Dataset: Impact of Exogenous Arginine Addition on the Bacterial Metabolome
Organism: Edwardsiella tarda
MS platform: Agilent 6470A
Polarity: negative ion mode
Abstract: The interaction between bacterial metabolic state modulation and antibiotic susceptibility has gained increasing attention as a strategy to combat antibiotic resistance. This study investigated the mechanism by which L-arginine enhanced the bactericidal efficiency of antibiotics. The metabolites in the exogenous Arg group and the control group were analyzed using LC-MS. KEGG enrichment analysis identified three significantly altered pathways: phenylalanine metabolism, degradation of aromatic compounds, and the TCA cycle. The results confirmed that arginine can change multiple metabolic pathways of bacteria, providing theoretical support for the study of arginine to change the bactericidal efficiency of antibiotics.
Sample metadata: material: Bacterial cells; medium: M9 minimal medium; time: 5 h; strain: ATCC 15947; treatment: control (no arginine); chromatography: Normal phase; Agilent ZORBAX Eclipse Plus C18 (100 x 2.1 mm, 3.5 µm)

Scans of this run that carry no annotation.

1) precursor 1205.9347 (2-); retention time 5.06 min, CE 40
214.0709 = 376
216.0515 = 80
248.6789 = 56
249.6677 = 59
303.4534 = 80
306.4524 = 60
368.7653 = 64
383.9863 = 49
1119.3765 = 59
1205.9259 = 999
1416.7849 = 61

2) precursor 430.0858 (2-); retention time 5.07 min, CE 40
78.9578 = 999
96.9687 = 75
134.0465 = 217
158.9243 = 73
162.3388 = 66
169.5786 = 64
187.5923 = 64
204.0516 = 122
218.4875 = 240
218.5150 = 332
287.0568 = 67
382.5491 = 342
383.0513 = 78
430.0804 = 108
455.1682 = 77
686.1541 = 74
720.9572 = 66
734.9416 = 91

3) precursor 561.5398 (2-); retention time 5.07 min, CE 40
78.9579 = 999
92.6232 = 79
98.3904 = 99
217.7554 = 93
217.7952 = 309
217.8323 = 142
224.7704 = 121
236.8342 = 84
298.8257 = 96
314.2914 = 95
315.0928 = 83
374.3924 = 112
379.8610 = 96
518.0223 = 144
561.5410 = 176
618.2755 = 106
819.0269 = 140
952.0535 = 115

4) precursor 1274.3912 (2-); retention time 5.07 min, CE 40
214.0717 = 125
280.0432 = 93
303.4449 = 92
318.0836 = 52
572.5828 = 52
696.1523 = 105
1224.9390 = 223
1225.4274 = 203
1225.9071 = 86
1250.8892 = 62
1251.3900 = 211
1251.8988 = 88
1252.3824 = 75
1265.3872 = 76
1274.3873 = 999
1882.9967 = 58
1967.7463 = 59
2451.8064 = 59

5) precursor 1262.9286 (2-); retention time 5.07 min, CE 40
186.0761 = 130
214.0710 = 580
216.0499 = 211
219.4529 = 298
606.2165 = 110
1069.3217 = 189
1069.8368 = 137
1070.3306 = 295
1088.3126 = 249
1088.8033 = 223
1213.4442 = 947
1213.9373 = 999
1214.4319 = 690
1214.9424 = 119
1239.8945 = 216
1240.3972 = 266
1245.4045 = 119
2302.6296 = 130

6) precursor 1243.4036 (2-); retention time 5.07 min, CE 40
186.0762 = 56
214.0716 = 181
217.9103 = 98
217.9376 = 110
280.0431 = 163
296.0095 = 81
577.0589 = 116
887.2686 = 75
903.2325 = 55
1069.3247 = 476
1069.8224 = 405
1070.3239 = 73
1204.9344 = 65
1224.4432 = 210
1224.9309 = 874
1225.4259 = 550
1225.9250 = 197
1243.4127 = 999

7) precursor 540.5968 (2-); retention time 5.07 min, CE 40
75.4914 = 121
78.9578 = 635
88.0393 = 140
100.0028 = 931
106.0759 = 183
111.0189 = 324
128.0342 = 421
144.0288 = 902
148.0618 = 999
211.0022 = 195
303.4600 = 255
467.3071 = 148
505.5427 = 174
620.1694 = 154
695.8748 = 236
716.5967 = 162
770.9694 = 138
937.1768 = 397

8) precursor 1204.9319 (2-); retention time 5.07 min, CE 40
186.5265 = 20
191.0550 = 17
198.0399 = 23
214.0713 = 177
216.0495 = 30
218.9084 = 132
280.0442 = 28
300.0704 = 31
303.4649 = 21
365.9933 = 19
395.8398 = 20
1110.8945 = 20
1195.4310 = 37
1204.9303 = 999
1213.9655 = 31

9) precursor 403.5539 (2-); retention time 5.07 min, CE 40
78.9578 = 999
80.7027 = 65
83.9268 = 79
96.7291 = 68
96.9689 = 89
132.3358 = 76
134.0462 = 391
151.1978 = 75
158.9245 = 99
266.2784 = 101
267.2314 = 364
303.4502 = 223
403.5543 = 155
565.8318 = 86
696.2444 = 133
728.1548 = 90
766.9572 = 85

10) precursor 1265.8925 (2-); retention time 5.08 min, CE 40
186.0758 = 74
214.0707 = 65
280.0429 = 145
296.0088 = 245
577.0595 = 213
895.2537 = 71
903.2316 = 123
1069.3274 = 999
1069.8264 = 977
1070.3318 = 365
1235.4150 = 153
1235.9379 = 94
1236.4204 = 79
1243.3994 = 310
1243.9058 = 325
1244.4104 = 140
1267.4133 = 64
1532.4172 = 99

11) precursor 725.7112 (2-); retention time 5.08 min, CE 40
102.0544 = 155
113.0230 = 165
128.0340 = 809
146.0444 = 214
161.0441 = 148
164.0342 = 480
217.4902 = 140
217.5154 = 694
221.0652 = 200
339.0847 = 999
383.1191 = 238
450.1159 = 543
565.1683 = 219
565.6709 = 149
675.1981 = 416
675.7031 = 229
708.2097 = 227
725.7079 = 159

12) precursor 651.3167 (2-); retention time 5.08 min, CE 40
103.8074 = 87
120.9674 = 74
128.0337 = 360
194.9269 = 74
217.4502 = 149
217.4949 = 333
217.5365 = 98
224.7700 = 107
238.0829 = 81
347.7803 = 88
555.0394 = 82
651.3176 = 999
1271.4503 = 83

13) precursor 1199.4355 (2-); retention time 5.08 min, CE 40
214.0714 = 504
220.1746 = 999
255.6954 = 144
1134.9390 = 210
1148.9204 = 618
1149.4226 = 424
1190.4403 = 311
1190.9287 = 444
1204.7336 = 204
1213.9275 = 326
1479.1165 = 205
1732.1741 = 191
2206.7161 = 191

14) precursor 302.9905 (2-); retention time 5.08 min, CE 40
122.3937 = 236
154.9914 = 394
157.6107 = 253
167.4424 = 253
174.9978 = 328
198.9824 = 265
221.5117 = 999
251.5891 = 245
321.8525 = 234
413.9612 = 298

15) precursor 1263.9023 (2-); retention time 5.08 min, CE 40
186.0761 = 29
198.0406 = 24
208.9772 = 35
214.0717 = 110
216.0506 = 38
280.0449 = 31
1213.4177 = 25
1214.4376 = 130
1214.9117 = 62
1223.9015 = 28
1224.3956 = 21
1235.4137 = 36
1240.3879 = 65
1240.9016 = 43
1241.4075 = 38
1245.3967 = 38
1245.8940 = 33
1263.9048 = 999

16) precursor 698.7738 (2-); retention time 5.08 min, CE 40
100.0391 = 87
128.0337 = 54
138.0551 = 16
184.0585 = 18
256.0826 = 20
262.0939 = 16
274.0918 = 33
295.6108 = 16
303.4373 = 44
310.0027 = 16
339.0782 = 27
371.1553 = 20
459.7822 = 19
477.1712 = 39
689.7674 = 32
695.7485 = 28
698.7738 = 999

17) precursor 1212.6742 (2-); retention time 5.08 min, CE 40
186.0761 = 76
198.0399 = 152
214.0714 = 999
216.0504 = 274
258.0616 = 85
300.0717 = 193
303.3466 = 100
318.0820 = 63
1020.3696 = 54
1113.9148 = 163
1119.8960 = 93
1176.4408 = 69
1204.4359 = 168
1214.2491 = 57

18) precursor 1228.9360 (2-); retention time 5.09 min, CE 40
214.0715 = 296
215.0739 = 36
216.0506 = 96
300.0726 = 44
303.4471 = 89
695.8461 = 54
1128.9175 = 64
1212.4338 = 67
1212.9285 = 71
1213.4532 = 121
1213.9432 = 73
1214.4327 = 52
1219.4325 = 66
1224.4218 = 85
1224.9469 = 50
1228.9294 = 999
1232.8995 = 38
2300.4324 = 52

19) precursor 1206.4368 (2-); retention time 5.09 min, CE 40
214.0713 = 214
218.6525 = 269
218.6795 = 522
257.5269 = 115
303.4559 = 108
327.1699 = 97
433.6978 = 104
541.5834 = 115
705.6595 = 93
1206.4220 = 999

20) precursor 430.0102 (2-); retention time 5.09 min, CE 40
78.9577 = 999
90.3676 = 47
97.4533 = 44
107.6781 = 43
134.0459 = 149
204.0516 = 80
218.7371 = 312
218.7631 = 97
224.7860 = 52
348.4780 = 54
358.8031 = 58
382.5506 = 162
383.0560 = 71
412.6002 = 53

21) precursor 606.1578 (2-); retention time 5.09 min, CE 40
111.0187 = 106
128.0340 = 94
158.9239 = 373
221.4795 = 355
221.5049 = 224
251.7900 = 97
314.8099 = 104
402.9925 = 153
606.1571 = 999
885.8126 = 110
1185.5826 = 125

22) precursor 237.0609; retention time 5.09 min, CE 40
103.9194 = 316
104.9942 = 581
132.9896 = 752
152.9956 = 999
173.0023 = 469

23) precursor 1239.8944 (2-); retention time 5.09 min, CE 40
171.9696 = 41
213.9801 = 51
214.0715 = 89
225.9801 = 57
267.9914 = 32
299.9818 = 33
341.0453 = 27
461.0871 = 31
503.0969 = 41
660.1366 = 32
720.1563 = 73
875.2198 = 34
1146.3611 = 31
1146.8619 = 32
1230.8944 = 27
1231.3984 = 52
1231.8978 = 32
1239.8972 = 999

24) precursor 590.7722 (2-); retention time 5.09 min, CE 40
88.0393 = 285
113.0346 = 825
184.0734 = 249
201.0984 = 336
206.6073 = 185
264.1110 = 212
267.8052 = 214
303.4620 = 367
347.7726 = 221
480.7131 = 378
559.7596 = 326
560.2637 = 289
581.7683 = 901
582.2707 = 294
590.7740 = 999
605.3265 = 239
695.0275 = 331
828.8156 = 242

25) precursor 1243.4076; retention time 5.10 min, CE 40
99.0442 = 264
100.0391 = 345
109.0278 = 527
113.0232 = 324
115.0027 = 586
126.0547 = 304
127.0386 = 999
142.0494 = 247
154.0504 = 599
214.0715 = 556
280.0427 = 349
296.0099 = 209
696.7172 = 400
891.2288 = 257
1069.3401 = 317
1224.9240 = 494
1225.4232 = 346
1243.4030 = 389

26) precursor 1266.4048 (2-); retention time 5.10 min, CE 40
214.0711 = 107
220.4601 = 331
280.0431 = 187
296.0090 = 206
577.0603 = 195
782.9900 = 85
903.2253 = 99
1069.3258 = 999
1069.8226 = 553
1070.3429 = 117
1073.3496 = 86
1073.8347 = 112
1236.9039 = 113
1242.9043 = 178
1243.4061 = 328
1243.8944 = 151
1244.4166 = 84
1266.3934 = 287

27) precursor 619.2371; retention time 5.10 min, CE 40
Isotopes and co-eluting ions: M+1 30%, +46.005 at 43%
82.0289 = 58
83.8727 = 51
102.0549 = 157
126.8708 = 46
128.0342 = 999
146.0446 = 231
182.0111 = 51
232.1079 = 124
239.0684 = 94
257.0788 = 86
275.0901 = 51
365.8714 = 47
382.2254 = 52
560.1039 = 47
593.7192 = 50
601.2250 = 53
601.9385 = 49
619.2388 = 535

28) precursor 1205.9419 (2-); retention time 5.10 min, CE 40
214.0711 = 647
221.9285 = 999
229.5602 = 271
287.8931 = 257
299.6455 = 261
365.5877 = 325
623.3616 = 307
984.0932 = 318
2302.6907 = 352

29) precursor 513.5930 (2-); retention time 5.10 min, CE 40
78.9577 = 627
82.2163 = 94
96.9684 = 209
111.0188 = 440
121.4112 = 88
134.0459 = 999
211.0001 = 157
217.0838 = 253
222.8412 = 83
261.0742 = 378
303.4574 = 210
346.0575 = 105
442.6339 = 95
513.5945 = 205
556.5222 = 144
696.2691 = 143

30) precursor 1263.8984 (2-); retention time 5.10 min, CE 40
198.0397 = 34
208.9771 = 28
214.0717 = 143
216.0518 = 40
221.6062 = 31
221.6313 = 39
280.0438 = 29
300.0728 = 28
1072.3444 = 47
1213.4429 = 32
1213.9484 = 46
1214.4396 = 97
1214.9358 = 40
1235.4324 = 37
1240.3970 = 50
1240.8981 = 70
1241.3799 = 49
1263.9036 = 999

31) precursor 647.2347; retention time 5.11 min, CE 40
78.9577 = 93
79.0373 = 71
102.0549 = 92
128.0341 = 999
130.0495 = 99
146.0443 = 266
221.7534 = 280
260.1053 = 101
647.2318 = 466

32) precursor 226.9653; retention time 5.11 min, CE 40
92.9948 = 240
102.9876 = 164
114.9881 = 180
130.9823 = 693
137.0012 = 274
142.9920 = 472
158.9776 = 999
162.9982 = 819
180.9918 = 423
193.2191 = 124

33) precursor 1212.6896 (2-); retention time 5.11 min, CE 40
186.0760 = 78
198.0399 = 151
214.0714 = 999
216.0505 = 261
258.0614 = 89
300.0716 = 186
303.3459 = 111
318.0819 = 62
1020.3676 = 63
1113.9156 = 177
1119.8958 = 101
1176.4392 = 71
1204.4349 = 195
1214.2523 = 67
1214.4547 = 62

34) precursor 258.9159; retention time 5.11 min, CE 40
102.9476 = 999
146.9375 = 953
175.0017 = 216
190.9266 = 316
195.0076 = 178

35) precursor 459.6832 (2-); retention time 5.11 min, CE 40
64.0268 = 202
78.9578 = 702
91.2165 = 163
96.9689 = 219
200.7599 = 184
219.4060 = 327
219.4320 = 999
220.2007 = 177
262.9738 = 189
266.0514 = 183
268.9380 = 189
300.0815 = 185
459.6871 = 673
627.2006 = 194
637.4193 = 214

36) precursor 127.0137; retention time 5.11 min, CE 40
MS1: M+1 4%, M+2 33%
68.0692 = 31
71.0125 = 49
83.0488 = 47
85.0281 = 59
86.0236 = 67
99.0071 = 40
100.0389 = 63
104.0783 = 28
105.9371 = 29
107.8698 = 30
127.0135 = 999

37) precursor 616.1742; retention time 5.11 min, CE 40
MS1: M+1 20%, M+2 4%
82.0287 = 41
102.0548 = 122
126.0297 = 30
127.0501 = 58
128.0341 = 999
146.0450 = 326
169.0969 = 32
172.0240 = 31
193.0724 = 68
213.0873 = 49
219.9462 = 52
219.9738 = 58
237.0622 = 86
239.0665 = 73
257.0767 = 99
275.0890 = 32
516.1575 = 522
616.1753 = 372

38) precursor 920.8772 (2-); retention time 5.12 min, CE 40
127.0502 = 71
128.0341 = 301
129.0654 = 80
142.0496 = 68
143.0812 = 69
171.0761 = 81
202.0715 = 130
216.1351 = 91
217.5189 = 162
238.1191 = 172
260.1252 = 126
282.1094 = 203
371.1566 = 249
389.1668 = 97
548.2089 = 157
660.2726 = 302
902.3643 = 91
920.8754 = 999

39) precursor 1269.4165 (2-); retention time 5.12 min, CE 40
186.0765 = 442
214.0719 = 139
280.0436 = 952
543.0880 = 192
561.0982 = 146
887.2659 = 250
898.2581 = 128
1072.3333 = 999
1072.8353 = 853
1073.3346 = 366
1213.4335 = 227
1213.9473 = 165
1235.4231 = 312
1235.9215 = 430
1236.4257 = 140
1251.3958 = 217
1251.8986 = 151
2307.7219 = 228

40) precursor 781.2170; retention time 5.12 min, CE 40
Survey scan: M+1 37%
78.9578 = 999
80.9200 = 55
96.9683 = 93
134.0467 = 70
158.9239 = 89
221.8690 = 83
221.8940 = 118
339.0777 = 117
686.1425 = 331
719.9601 = 62

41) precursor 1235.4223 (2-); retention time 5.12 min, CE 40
177.0156 = 19
186.0762 = 13
214.0714 = 61
216.0503 = 16
217.9632 = 21
221.0065 = 26
280.0435 = 136
449.1786 = 14
543.0836 = 35
561.0953 = 20
670.2061 = 23
688.2169 = 35
887.2666 = 26
1091.3611 = 24
1091.8640 = 20
1141.8879 = 39
1142.3807 = 32
1235.4275 = 999

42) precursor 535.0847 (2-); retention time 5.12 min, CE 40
78.9578 = 999
96.9684 = 46
128.0342 = 140
129.1775 = 37
134.0464 = 99
143.0453 = 45
158.9244 = 162
208.0386 = 41
220.0435 = 193
272.9577 = 40
341.1841 = 44
371.0497 = 50
408.0119 = 102
526.0826 = 47
535.0848 = 333
695.8267 = 39
836.9735 = 39
991.2255 = 80

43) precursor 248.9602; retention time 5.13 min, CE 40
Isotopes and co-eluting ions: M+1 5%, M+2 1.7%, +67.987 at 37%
101.0193 = 30
112.9843 = 999
116.9945 = 27
125.0026 = 25
144.9896 = 24
145.0090 = 30
164.9958 = 42
185.0213 = 40
228.9896 = 29
229.9973 = 22

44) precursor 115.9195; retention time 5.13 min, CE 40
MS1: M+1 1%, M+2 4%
72.0442 = 13
73.0282 = 17
74.0232 = 21
98.0236 = 18
99.9245 = 435
115.9195 = 999

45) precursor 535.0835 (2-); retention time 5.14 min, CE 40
78.9578 = 999
79.1637 = 39
96.9690 = 57
107.0347 = 45
128.0338 = 141
130.3374 = 44
134.0456 = 122
143.0449 = 73
158.9240 = 163
221.2137 = 114
254.0747 = 51
272.9584 = 76
275.2404 = 41
310.7677 = 45
371.0497 = 53
408.0132 = 82
535.0837 = 321
798.0802 = 53

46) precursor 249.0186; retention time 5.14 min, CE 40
97.0090 = 25
101.0192 = 27
112.9843 = 999
118.9935 = 25
125.0032 = 24
144.9896 = 31
145.0101 = 56
147.0061 = 23
160.9848 = 28
164.9973 = 25
165.0160 = 28
180.9729 = 25
180.9901 = 23
185.0222 = 28
192.9278 = 25
208.9856 = 32
225.1080 = 25
228.9923 = 55

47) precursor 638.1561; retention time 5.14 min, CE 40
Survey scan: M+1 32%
78.9578 = 252
128.0339 = 353
168.0270 = 652
194.0065 = 269
297.0711 = 344
411.1316 = 151
422.9691 = 155
538.1383 = 999
624.4330 = 185
638.1555 = 368

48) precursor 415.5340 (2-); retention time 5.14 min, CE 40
78.9578 = 999
97.2718 = 35
134.0462 = 58
197.8717 = 37
218.8055 = 64
224.7800 = 53
237.4793 = 45
250.9931 = 38
271.9142 = 42
394.7593 = 44
423.4934 = 40
510.8395 = 39
522.1650 = 43
710.0887 = 55
752.1162 = 92

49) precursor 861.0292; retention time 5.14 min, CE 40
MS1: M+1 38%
78.9577 = 746
134.0465 = 155
158.9243 = 372
214.8607 = 205
219.0286 = 968
230.8527 = 218
292.8106 = 433
309.8134 = 165
310.8208 = 718
320.2725 = 132
324.8004 = 999
344.0734 = 136
374.9291 = 147
787.5574 = 142
861.0338 = 516

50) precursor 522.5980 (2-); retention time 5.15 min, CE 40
78.9578 = 999
96.9683 = 229
100.0027 = 369
100.8360 = 154
111.0189 = 410
118.0500 = 296
128.0344 = 744
134.0458 = 288
144.0295 = 296
146.0453 = 204
158.7732 = 155
160.0256 = 158
168.1864 = 142
267.2324 = 401
303.4412 = 202
307.1052 = 148
618.0038 = 200
712.0646 = 154

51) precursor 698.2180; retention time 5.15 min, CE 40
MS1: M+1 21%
78.9578 = 478
128.0345 = 999
146.0442 = 271
156.0998 = 209
234.2928 = 191
293.0807 = 328
378.1382 = 337
538.7625 = 195
698.2211 = 705

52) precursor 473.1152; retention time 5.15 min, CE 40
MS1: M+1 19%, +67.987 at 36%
78.9577 = 517
111.0192 = 158
125.0460 = 763
165.1626 = 154
175.9175 = 166
191.0292 = 171
373.0997 = 999

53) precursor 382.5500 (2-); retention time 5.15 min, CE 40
78.9578 = 999
94.2112 = 68
96.9683 = 109
110.0980 = 62
115.0025 = 78
118.0897 = 55
134.0462 = 585
158.9247 = 98
164.8290 = 64
206.0668 = 65
220.1430 = 88
220.1689 = 282
257.6116 = 63
315.0221 = 97
339.0773 = 59
382.5500 = 140
423.9234 = 62
439.5403 = 67

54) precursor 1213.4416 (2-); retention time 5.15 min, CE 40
186.0761 = 16
198.0400 = 28
214.0714 = 193
215.0744 = 12
216.0506 = 53
258.0616 = 17
300.0718 = 35
303.3455 = 11
303.4706 = 11
318.0824 = 13
1020.3683 = 11
1113.9175 = 22
1114.4117 = 16
1119.8992 = 13
1204.4398 = 22
1204.9324 = 20
1205.4308 = 11
1213.4264 = 999

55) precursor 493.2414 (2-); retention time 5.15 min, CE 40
78.9577 = 347
111.0185 = 127
116.0707 = 203
136.0507 = 172
165.0771 = 132
179.0816 = 299
221.7488 = 427
271.1201 = 120
289.5814 = 131
296.2664 = 135
316.1406 = 631
391.9685 = 103
400.1324 = 101
427.0695 = 99
493.2406 = 999
601.9067 = 112
652.3341 = 308
732.9364 = 132

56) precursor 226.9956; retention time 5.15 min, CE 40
86.9927 = 89
92.9947 = 278
102.9877 = 115
114.9879 = 172
130.9824 = 578
137.0013 = 360
142.9916 = 510
158.8336 = 83
158.9773 = 999
159.9796 = 102
162.9978 = 992
180.9913 = 395
206.9898 = 108
217.7914 = 983
217.8175 = 114
226.9965 = 569

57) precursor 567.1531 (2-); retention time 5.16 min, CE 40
78.9578 = 766
96.9684 = 150
111.0185 = 81
127.0510 = 57
128.0336 = 67
158.9246 = 264
176.9354 = 71
220.8754 = 228
272.9565 = 87
402.9955 = 163
403.1830 = 74
489.1726 = 61
546.2441 = 80
567.1517 = 999
617.6146 = 59
742.7633 = 62
772.1697 = 57
849.9235 = 61

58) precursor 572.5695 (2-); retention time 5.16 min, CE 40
96.9686 = 85
110.7733 = 67
128.0150 = 85
128.0344 = 163
132.9021 = 94
134.0465 = 88
168.0269 = 199
178.2068 = 81
179.6634 = 77
277.3149 = 88
303.4501 = 177
307.3826 = 80
413.4874 = 102
572.5705 = 999
647.2509 = 90
882.0560 = 96
1066.1924 = 111

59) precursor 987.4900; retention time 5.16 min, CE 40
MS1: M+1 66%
78.9577 = 188
108.0555 = 94
116.0703 = 319
136.0504 = 154
164.0174 = 99
179.0819 = 151
217.9179 = 999
217.9441 = 226
270.2933 = 99
313.2603 = 127
622.3295 = 161
652.0165 = 105
969.4893 = 258
987.4958 = 937

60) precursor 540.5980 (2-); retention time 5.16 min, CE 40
78.9577 = 572
96.9680 = 177
100.0027 = 999
111.0184 = 208
134.0468 = 226
144.0287 = 559
148.0615 = 683
183.5407 = 180
217.9016 = 335
217.9219 = 269
224.7611 = 274
372.5034 = 187
409.5061 = 172
437.9031 = 183
609.1794 = 216
644.7321 = 233
937.1675 = 294

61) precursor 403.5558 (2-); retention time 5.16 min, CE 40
78.9579 = 999
96.9683 = 67
134.0460 = 343
158.9241 = 90
174.9790 = 29
211.0004 = 36
218.6314 = 33
272.9562 = 30
315.0237 = 25
336.0281 = 55
339.0774 = 45
357.0895 = 26
381.0893 = 28
382.5495 = 62
403.5548 = 151
408.0121 = 25
728.1537 = 80

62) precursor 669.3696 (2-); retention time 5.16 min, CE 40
127.0501 = 59
128.0343 = 64
129.1017 = 26
166.0608 = 35
167.0445 = 29
168.0259 = 41
184.0714 = 48
220.5519 = 64
226.1547 = 30
322.1534 = 24
368.6821 = 35
397.1942 = 30
503.7581 = 95
504.2580 = 37
647.3552 = 206
647.8550 = 79
648.3558 = 24
669.3696 = 999

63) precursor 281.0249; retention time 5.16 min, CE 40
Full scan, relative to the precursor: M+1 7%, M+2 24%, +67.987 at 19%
62.9630 = 298
87.0356 = 87
96.9588 = 87
109.0292 = 65
118.9890 = 463
128.9963 = 88
147.0208 = 179
150.0406 = 109
152.9959 = 78
164.9301 = 80
175.0156 = 999
176.9801 = 72
176.9968 = 77
203.0451 = 64
216.9216 = 193
234.9318 = 121
281.0282 = 714

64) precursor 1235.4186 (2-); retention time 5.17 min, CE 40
177.0167 = 19
186.0771 = 17
198.0410 = 14
214.0712 = 77
216.0515 = 20
221.0065 = 15
280.0433 = 122
308.9689 = 13
543.0865 = 30
561.0981 = 13
670.2068 = 20
688.2220 = 29
694.0656 = 13
887.2753 = 16
1091.3566 = 30
1141.8843 = 28
1142.3855 = 21
1235.4277 = 999

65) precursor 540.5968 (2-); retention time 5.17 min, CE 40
78.9577 = 999
100.0027 = 545
117.1663 = 198
144.0293 = 743
148.0619 = 750
266.1707 = 254
303.4227 = 288
303.4576 = 350
369.2539 = 206
528.1255 = 226
528.2209 = 255
609.1580 = 246
695.1447 = 316
937.1638 = 258
959.6035 = 226

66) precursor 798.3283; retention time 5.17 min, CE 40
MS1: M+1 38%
78.9579 = 785
88.0391 = 729
127.0500 = 837
224.7622 = 999
369.1763 = 828
475.9128 = 409
511.2053 = 809

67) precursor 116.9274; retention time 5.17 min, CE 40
73.0282 = 18
99.9246 = 168
100.9249 = 12
116.9277 = 999

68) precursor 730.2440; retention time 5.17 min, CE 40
78.9578 = 999
80.9621 = 53
96.9683 = 98
128.0341 = 71
134.0460 = 91
158.9243 = 106
191.0095 = 21
208.0356 = 27
272.9552 = 39
341.0771 = 41
346.0552 = 46
383.0855 = 44
408.0093 = 28
463.0488 = 26

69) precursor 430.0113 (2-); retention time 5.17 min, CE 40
78.9578 = 999
134.0458 = 24
230.8547 = 36
284.9019 = 20
563.9949 = 25
781.0632 = 61

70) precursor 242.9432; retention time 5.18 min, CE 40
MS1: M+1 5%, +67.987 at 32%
68.9943 = 21
118.9649 = 156
128.9956 = 56
146.9600 = 749
171.0072 = 33
174.9551 = 999
199.0000 = 20
218.1054 = 94
218.1321 = 96

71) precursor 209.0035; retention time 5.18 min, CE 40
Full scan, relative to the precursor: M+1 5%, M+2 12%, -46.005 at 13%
87.9238 = 67
92.9944 = 393
103.9186 = 68
104.9945 = 618
121.0284 = 145
125.0008 = 506
135.0447 = 53
141.0158 = 65
142.9914 = 129
143.0114 = 62
145.0071 = 999
160.9846 = 59
165.0180 = 120
168.9915 = 89
180.9898 = 94
188.9979 = 229
189.0154 = 68
209.0055 = 537

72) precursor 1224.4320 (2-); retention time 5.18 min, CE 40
177.0160 = 188
186.0752 = 108
214.0712 = 999
216.0503 = 234
221.0056 = 243
280.0433 = 668
300.0730 = 159
449.1756 = 161
545.1526 = 101
670.2006 = 136
688.2185 = 528
689.2145 = 112
887.2695 = 247
1080.3457 = 112
1130.8951 = 269
1131.3906 = 293
1215.4265 = 174
1215.9094 = 173

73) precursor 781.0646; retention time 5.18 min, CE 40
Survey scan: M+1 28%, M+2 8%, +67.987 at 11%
78.9578 = 999
96.9682 = 102
134.0460 = 192
214.8596 = 324
224.7671 = 114
230.8538 = 424
231.8636 = 92
245.8419 = 170
247.8574 = 272
248.8645 = 97
284.9019 = 146
339.0789 = 79
347.8990 = 158
479.9433 = 107
563.9996 = 155
565.0046 = 82
686.1500 = 96
781.0662 = 699

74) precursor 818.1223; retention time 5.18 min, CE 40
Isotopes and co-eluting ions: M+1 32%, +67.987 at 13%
78.9577 = 999
134.0461 = 280
148.9639 = 69
180.9079 = 73
208.0381 = 105
222.9891 = 218
238.9105 = 82
304.6801 = 65
322.9647 = 68
357.0905 = 99
403.4270 = 67
417.4062 = 78
708.1190 = 78
730.1052 = 323
750.1375 = 202
